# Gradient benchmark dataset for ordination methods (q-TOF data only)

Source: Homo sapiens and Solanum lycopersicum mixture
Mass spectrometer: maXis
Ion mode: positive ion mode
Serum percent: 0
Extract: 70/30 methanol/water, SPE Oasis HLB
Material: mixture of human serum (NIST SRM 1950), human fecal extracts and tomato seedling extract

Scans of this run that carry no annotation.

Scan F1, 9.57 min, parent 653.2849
121.0622:5; 123.0794:6;
145.0974:5; 161.1322:7;
175.0685:5; 189.1068:5;
192.0703:5; 221.1165:8;
235.1305:6; 249.1481:6;
279.1537:5; 280.1208:5;
301.0788:9; 313.2737:9;
335.2523:8; 351.2170:6;
377.2833:5; 446.1641:5;
487.2161:9; 520.2459:6;
534.2251:13; 561.2496:100;
562.2526:21; 621.2704:57;
622.2767:26; 623.2885:6

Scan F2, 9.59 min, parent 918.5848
227.1390:5; 236.0880:4;
319.2423:9; 337.2523:30;
338.2511:6; 357.2774:6;
490.1967:4; 490.2945:100;
491.3034:33; 492.3121:8;
508.3040:17; 509.3131:6;
526.3173:7; 864.5692:6;
882.5863:9; 900.6002:5;
901.6138:5

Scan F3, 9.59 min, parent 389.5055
95.0833:8; 108.0432:28;
110.0559:6; 119.0817:7;
136.0377:100; 138.0496:10;
150.0544:7; 154.0488:8;
157.0871:5; 181.1175:5;
183.0461:5; 201.0494:6;
206.0855:6; 218.8641:5;
288.1549:6; 294.2396:5;
348.2831:7; 374.2467:6;
374.2747:17

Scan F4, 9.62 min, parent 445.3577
93.0687:6; 95.0841:7;
107.0821:7; 122.1005:5;
137.0948:6; 139.0680:4;
149.0954:73; 150.0978:9;
150.1347:5; 151.0781:6;
163.1103:9; 165.0893:100;
166.0920:8; 175.0736:9;
175.1049:6; 177.0861:12;
177.1247:5; 185.1391:5;
189.0901:11; 191.1091:28;
191.1416:7; 192.1086:6;
200.1163:6; 202.0977:5;
203.1029:14; 203.1417:10;
204.1499:5; 205.1225:45;
217.1184:6; 219.1312:7;
231.1376:23; 233.1558:5;
255.1738:5; 261.1833:5;
427.3658:8; 443.3305:5

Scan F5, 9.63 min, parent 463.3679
149.0955:14; 163.1116:9;
165.0900:100; 166.0929:10;
175.1112:5; 177.0908:15;
187.1104:5; 191.1056:13;
201.1289:4; 203.1050:14;
205.1220:22; 217.1202:5;
219.1370:10; 231.1386:11;
345.2762:5; 427.3566:9

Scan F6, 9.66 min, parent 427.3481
135.1168:4; 137.0956:9;
149.0949:13; 163.1125:11;
165.0904:100; 166.0926:9;
177.0887:15; 189.0883:7;
191.1065:15; 201.1237:5;
203.1050:13; 203.1424:4;
205.1203:20; 217.1210:4;
219.1363:6

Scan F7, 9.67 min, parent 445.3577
119.0840:8; 149.0930:19;
161.1004:5; 163.1120:7;
165.0896:100; 166.0932:19;
177.0892:15; 187.1134:6;
189.1249:6; 191.1049:18;
192.1072:4; 203.1082:22;
205.1209:22; 217.1236:5;
219.1376:6; 231.1411:6;
427.3506:5

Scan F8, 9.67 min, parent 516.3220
132.0434:7; 134.0589:45;
160.0373:73; 161.0406:8;
178.0490:100; 179.0524:8;
196.0599:18; 238.0703:52;
239.0726:10

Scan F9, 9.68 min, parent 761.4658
109.0625:6; 121.0978:4;
131.0826:6; 133.0997:5;
149.0951:5; 149.1273:5;
173.1318:5; 184.0731:59;
215.1788:5; 219.1744:100;
220.1792:20; 275.2003:26;
276.2106:5; 277.2191:5;
307.2262:86; 308.2304:15;
335.2528:5; 349.2350:15;
350.2394:5; 381.2967:6;
403.2794:10; 581.4235:24;
582.4203:10

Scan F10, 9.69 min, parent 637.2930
147.1143:7; 177.0522:9;
189.1651:6; 239.0412:8;
295.1106:8; 337.0215:54;
338.0259:7; 393.0868:46;
394.0889:9; 469.1140:10;
479.2435:7; 493.2646:4;
525.1796:51; 526.1819:12;
537.2392:4; 547.2375:5;
551.2620:5; 552.2695:23;
553.2789:7; 579.2604:9;
581.2397:100; 582.2458:40;
583.2491:7

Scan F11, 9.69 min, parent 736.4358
81.0310:8; 98.0702:5;
109.0643:4; 144.0109:6;
162.0224:23; 163.1086:5;
165.0881:64; 166.0925:7;
175.1129:5; 179.0481:71;
181.0441:5; 184.0728:15;
205.1222:7; 233.0582:26;
234.0727:6; 245.0522:7;
277.2089:6; 290.0336:6;
290.0870:5; 293.0525:4;
308.0902:100; 309.0937:12;
377.2607:11; 378.2675:4;
381.2952:49; 428.3570:4;
429.3893:5; 467.3782:5;
468.3755:5; 734.4434:6

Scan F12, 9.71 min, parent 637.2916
147.1151:11; 239.0459:7;
337.0223:46; 338.0251:6;
393.0859:50; 394.0900:7;
469.1168:11; 525.1793:44;
526.1823:11; 552.2744:13;
581.2421:100; 582.2458:31;
583.2481:7

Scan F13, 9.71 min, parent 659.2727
123.0342:63; 139.0713:54;
181.0861:44; 277.1512:44;
357.2076:51; 391.1614:58;
582.2739:53; 583.2402:100;
657.3724:57

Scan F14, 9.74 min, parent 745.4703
107.0829:10; 109.1002:8;
121.0998:18; 131.0834:11;
133.1008:17; 135.1139:14;
143.0843:10; 145.0991:13;
147.1144:18; 159.1141:12;
161.1336:10; 171.1173:11;
173.1283:12; 187.1493:12;
189.1638:9; 199.1466:8;
203.1783:38; 213.1625:31;
214.1677:13; 215.1798:9;
231.1742:56; 232.1777:16;
259.2061:13; 305.2144:16;
306.2177:9; 335.2581:50;
336.2632:13; 403.2789:10;
445.2873:13; 457.3303:7;
491.4045:10; 514.3623:8;
565.4310:15; 583.4371:100;
584.4382:51; 585.4368:12

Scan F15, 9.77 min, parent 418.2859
97.0971:5; 107.0841:6;
108.0438:11; 110.0594:9;
121.1009:9; 122.0619:5;
123.1124:4; 134.0234:5;
136.0374:100; 137.0405:4;
149.1308:6; 152.0341:36;
154.0482:19; 164.0318:4;
180.0301:7; 190.0502:6;
204.0660:9; 218.0779:15;
222.0768:7; 232.0970:15;
234.1120:6; 246.1122:7;
247.2343:7; 248.1277:4;
250.1042:10; 260.1281:8;
262.1455:6; 264.1228:9;
274.1391:4; 288.1622:5;
292.1548:9; 306.1743:7;
348.2139:10; 400.2831:11

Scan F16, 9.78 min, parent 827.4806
185.0467:5; 196.0670:5;
211.0904:4; 253.1924:4;
278.2440:4; 305.9870:7;
331.1845:4; 335.2583:6;
337.2685:5; 379.3150:4;
381.3200:5; 400.3256:6;
403.2843:17; 445.2938:12;
519.2050:4; 519.2951:13;
520.3184:4; 549.2709:6;
825.4362:5; 825.4863:5;
827.4893:100

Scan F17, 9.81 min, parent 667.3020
112.0757:5; 123.0358:6;
137.1274:5; 224.2014:6;
299.1440:5; 307.1580:6;
309.1325:8; 313.1825:6;
437.2166:5; 529.2335:5;
534.2349:8; 547.2349:9;
575.2661:100; 576.2627:45;
577.2682:13; 603.2578:5;
622.0225:17; 635.2924:28;
636.2947:13; 637.3126:6

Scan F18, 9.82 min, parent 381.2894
95.0476:30; 95.0851:11;
105.0692:9; 107.0460:7;
109.1021:8; 113.0593:100;
114.0607:8; 119.0830:5;
121.0642:7; 131.0850:9;
133.1028:5; 135.0787:5;
159.1186:5; 163.1128:7;
169.0776:4; 173.1349:5;
187.1480:5; 203.1817:4;
221.1867:12; 239.1946:7;
253.1401:4; 303.2645:6;
304.2865:4; 321.2762:6

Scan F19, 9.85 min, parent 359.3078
81.0689:31; 91.0465:9;
93.0665:11; 95.0835:90;
96.0857:11; 98.1028:4;
109.0998:100; 110.1008:16;
123.1163:17; 137.1325:13;
170.9954:4; 281.2819:6

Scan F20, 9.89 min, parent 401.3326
109.0629:5; 137.0588:100;
138.0611:6; 163.0738:9;
177.0909:32; 191.1048:12

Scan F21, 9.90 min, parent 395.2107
115.9619:13; 116.9770:29;
121.0645:11; 130.9988:33;
132.9951:14; 139.9984:15;
140.9839:18; 142.9973:37;
145.0147:23; 148.9616:30;
157.0153:25; 159.0008:14;
161.0098:13; 161.9810:12;
167.0387:13; 169.0101:12;
172.9873:12; 173.0117:53;
174.9884:95; 176.9852:53;
177.0002:43; 179.0049:20;
181.0508:32; 183.0479:12;
184.9893:17; 185.0077:22;
187.0063:18; 189.0035:100;
190.9991:26; 191.0200:19;
199.0231:27; 201.0167:17;
203.0231:20; 209.0818:18;
313.1684:18; 349.1990:10

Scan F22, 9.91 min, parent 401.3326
109.0640:6; 137.0584:100;
138.0626:8; 151.0739:5;
163.0740:12; 177.0899:32;
191.1049:9

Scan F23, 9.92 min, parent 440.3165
109.0646:8; 109.1001:5;
112.9988:7; 113.0544:5;
141.9541:6; 142.9978:5;
158.0081:10; 158.0330:100;
159.0387:21; 160.0494:13;
165.0960:6; 172.9879:5;
176.0425:5; 176.9860:11;
178.9807:6; 179.0674:6;
181.0493:5; 181.0896:7;
193.0815:5; 199.0726:12;
233.1160:6; 237.0999:5;
247.0600:6; 251.0894:9;
305.2797:42; 306.2836:20;
333.1778:9; 422.3086:5;
437.1921:5; 438.2012:13

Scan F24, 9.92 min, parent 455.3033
173.0198:100; 174.0247:9;
202.0994:4; 223.0878:5;
265.1044:4; 437.3029:13;
455.3073:19

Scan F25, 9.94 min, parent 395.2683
116.9731:17; 126.9637:13;
130.9984:30; 139.0025:9;
140.9877:12; 142.9977:22;
144.9913:9; 145.0163:19;
146.9979:11; 148.9609:27;
150.9571:17; 155.0132:10;
157.0130:13; 158.9933:15;
161.0115:13; 167.0123:9;
169.0104:13; 169.0519:10;
170.9946:23; 173.0085:24;
173.1166:12; 174.9894:83;
176.9825:39; 177.0050:35;
178.9975:10; 181.0518:23;
184.9872:21; 185.0090:41;
187.0065:14; 189.0055:100;
191.0003:20; 199.0258:27;
201.0163:9; 203.0205:24;
209.0819:17; 213.0371:8

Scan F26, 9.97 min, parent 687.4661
95.0823:20; 121.0948:24;
125.0584:21; 174.1199:20;
179.0620:27; 184.0716:25;
185.1307:23; 193.1218:20;
255.1187:22; 261.2116:28;
313.2737:38; 319.2277:23;
335.2156:100; 365.1547:20;
375.2493:56; 389.2469:22;
391.2434:47; 392.2404:21;
573.4921:52; 574.4933:24;
575.4951:43; 593.2687:26;
684.4452:26; 685.4415:45

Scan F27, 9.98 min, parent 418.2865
95.0841:4; 108.0428:14;
110.0586:7; 121.1002:5;
134.0222:4; 135.1167:5;
136.0381:100; 137.0422:9;
138.0524:5; 152.0335:25;
154.0496:18; 180.0283:9;
204.0647:10; 218.0802:13;
222.0767:7; 232.0964:13;
236.0915:8; 246.1121:11;
250.1087:9; 260.1260:5;
264.1227:7; 400.2828:11

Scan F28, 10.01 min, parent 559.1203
117.0725:22; 151.1344:22;
223.0605:63; 224.0724:38;
225.0573:100; 226.0599:38;
227.0399:47; 281.0521:33;
282.0520:26; 283.0362:31;
283.0612:22; 285.0190:26;
286.0219:36; 287.0089:37;
292.1592:23; 299.0615:68;
300.0595:76; 301.0629:48;
302.0639:22; 355.0700:52;
356.0717:33; 357.0735:60;
358.0723:23; 360.0385:26;
402.2940:21; 507.1199:29

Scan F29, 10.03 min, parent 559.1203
167.0473:9; 204.1473:10;
207.0387:13; 209.0284:10;
223.0625:59; 224.0644:40;
225.0444:100; 226.0429:48;
227.0400:59; 228.0431:15;
268.9958:23; 283.0328:18;
285.0104:46; 286.0102:53;
287.0084:62; 288.0098:29;
299.0603:58; 300.0605:69;
301.0585:73; 302.0638:20;
305.0210:19; 355.0650:23;
356.0716:41; 357.0666:60;
358.0724:46; 359.0732:14;
360.0677:14; 361.0213:10;
371.0981:12; 373.1038:11;
557.4048:14

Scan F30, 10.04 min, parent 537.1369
149.0449:4; 167.0548:8;
207.0318:11; 223.0633:61;
224.0647:9; 225.0425:69;
226.0423:15; 227.0378:6;
266.9988:26; 268.0006:6;
268.9783:7; 281.0487:12;
283.0351:4; 285.0091:100;
286.0108:22; 287.0075:16;
299.0622:70; 300.0614:18;
301.0592:13; 303.0190:13;
304.0199:4; 355.0694:96;
356.0703:32; 357.0683:18;
359.0251:8; 371.1022:10;
373.0800:8
